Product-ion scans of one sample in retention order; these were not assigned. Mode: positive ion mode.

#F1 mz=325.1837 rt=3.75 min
136.0787 61
137.0826 7
164.0743 100
165.0770 11
182.0855 13
208.1390 12

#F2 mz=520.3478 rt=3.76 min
133.0897 100
134.0930 7
175.1003 7
177.1166 64
178.1216 6
221.1442 13
265.1705 6
459.2889 5
503.3200 21
504.3207 8

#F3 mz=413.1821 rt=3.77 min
115.0573 11
133.0677 17
144.0847 18
172.0795 11
190.0914 78
217.1021 17
235.1127 11
245.0987 33
291.1061 100
292.1085 15

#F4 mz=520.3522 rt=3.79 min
133.0902 100
134.0936 8
175.1015 5
177.1173 58
178.1203 6
221.1447 10
265.1740 5
271.1379 27
503.3223 21
504.3260 4

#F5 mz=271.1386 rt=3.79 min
139.0540 35
145.0210 98
161.0684 47
163.0320 66
189.0489 89
207.0594 71
233.0763 100
249.1243 74
251.0882 70
271.1381 68

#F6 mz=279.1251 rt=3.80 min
116.9670 41
138.0357 90
147.0418 54
158.9788 17
160.0504 41
160.9935 32
179.0057 46
182.0651 20
205.0218 100
249.0487 68

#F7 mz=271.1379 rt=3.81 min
145.0210 80
161.0681 46
163.0318 73
189.0485 98
207.0588 71
227.1105 40
233.0760 100
249.1237 39
251.0869 54
271.1359 69

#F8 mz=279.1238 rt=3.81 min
116.9669 38
120.0823 16
132.9615 24
138.0357 100
147.0425 32
160.0493 24
160.9933 42
179.0035 49
205.0207 72
249.0481 49

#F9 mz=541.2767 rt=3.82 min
120.0836 4
136.0763 4
139.0396 4
180.1077 4
215.1382 4
271.1343 4
481.2800 14
482.2792 6
539.2838 73
541.2785 100

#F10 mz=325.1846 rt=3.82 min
126.0945 29
127.0959 7
136.0787 100
137.0636 21
164.0746 86
165.0595 18
165.0771 12
166.0574 8
182.0849 25
250.1166 13

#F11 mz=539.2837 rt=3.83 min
114.1032 1
120.0845 2
136.0782 1
223.1720 1
294.1011 1
481.2752 14
482.2783 3
537.2043 1
537.2870 1
539.2829 100

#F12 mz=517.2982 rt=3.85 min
103.0419 33
131.0737 7
133.0892 100
147.0688 9
160.0680 5
175.1000 10
177.1166 53
221.1432 15
503.3198 25
517.2966 6

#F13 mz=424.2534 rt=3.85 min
120.0861 25
136.0771 25
166.0916 32
168.1081 47
180.1060 81
218.0868 22
245.1344 52
261.1309 39
263.1456 100
422.2004 24

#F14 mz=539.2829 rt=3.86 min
481.2751 18
482.2772 5
483.2815 1
539.2834 100

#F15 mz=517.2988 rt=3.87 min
103.0416 66
129.1053 11
131.0738 18
133.0901 100
147.0692 17
160.0654 13
175.1031 17
177.1155 61
221.1420 14
503.3199 26

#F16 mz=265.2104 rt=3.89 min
145.1034 10
161.1352 14
198.1616 79
205.1691 20
206.1776 35
207.1672 35
214.1745 23
215.1824 17
235.1810 100
244.1864 64

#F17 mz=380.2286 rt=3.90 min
101.0744 20
120.0836 41
142.1256 10
143.1235 10
158.0977 12
166.0889 11
176.1099 17
187.1487 100
215.1463 12
221.1335 48

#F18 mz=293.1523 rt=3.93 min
145.0211 64
161.0700 31
163.0317 37
189.0484 68
207.0597 75
233.0761 85
251.0865 43
271.1379 48
277.1046 55
293.1521 100

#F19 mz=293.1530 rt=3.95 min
145.0211 74
161.0680 39
163.0335 54
189.0483 88
207.0595 71
233.0770 100
251.0870 56
271.1390 61
277.1047 49
293.1523 81

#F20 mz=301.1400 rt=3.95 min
116.9666 28
138.0364 100
147.0417 66
160.0504 34
160.9958 55
179.0045 58
205.0221 70
242.0654 42
249.0474 40
293.0787 44

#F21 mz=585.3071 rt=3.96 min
129.1072 4
130.0896 4
136.0804 4
164.0748 3
229.1631 3
244.1044 4
335.1619 3
414.1647 3
583.3153 10
585.3068 100

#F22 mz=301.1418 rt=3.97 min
138.0359 56
147.0425 33
160.0492 25
160.9939 17
179.0043 28
205.0210 46
231.0403 16
242.0627 100
249.0473 35
293.0746 21

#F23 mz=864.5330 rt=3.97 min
133.0848 13
144.0899 9
159.0979 24
201.1274 8
301.1627 65
302.1636 17
318.1904 100
319.1924 22
320.1948 10
547.3510 8

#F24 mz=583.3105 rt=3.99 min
136.0805 1
143.1245 1
183.1544 1
187.1147 1
201.1258 1
286.1487 1
525.3038 11
525.3884 1
526.3069 3
583.3109 100

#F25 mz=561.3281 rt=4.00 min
103.0419 50
131.0738 10
133.0896 100
147.0680 11
175.0992 13
177.1168 84
217.1219 12
221.1429 12
265.1728 10
547.3483 30

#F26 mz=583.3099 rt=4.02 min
120.0831 1
180.1051 1
183.1610 1
199.1856 1
235.1135 1
358.2086 1
525.3028 10
526.3049 4
581.2850 1
583.3098 100

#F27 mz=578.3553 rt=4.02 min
103.0417 100
131.0730 20
133.0901 32
136.0799 22
147.0684 26
175.0988 17
177.1155 34
182.1201 19
228.1391 17
561.3298 19

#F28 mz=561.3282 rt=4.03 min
103.0417 29
120.0823 20
133.0894 100
136.0801 19
159.0946 18
175.1008 15
177.1161 76
180.1063 20
221.1444 26
547.3477 35

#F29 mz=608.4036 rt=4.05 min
133.0900 100
134.0944 8
175.1015 9
177.1172 74
178.1199 9
221.1442 14
265.1718 8
591.3770 26
592.3770 10
608.4027 10

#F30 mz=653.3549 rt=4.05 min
120.0832 14
129.1068 14
133.0892 56
136.0789 9
177.1145 27
221.1438 12
231.1014 8
315.1648 14
591.3801 17
653.3563 100

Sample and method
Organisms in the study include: Homo sapiens, Rattus norvegicus
Instrument: maXis
Preparation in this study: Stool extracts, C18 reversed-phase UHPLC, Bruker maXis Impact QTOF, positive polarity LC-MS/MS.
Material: stool
Method: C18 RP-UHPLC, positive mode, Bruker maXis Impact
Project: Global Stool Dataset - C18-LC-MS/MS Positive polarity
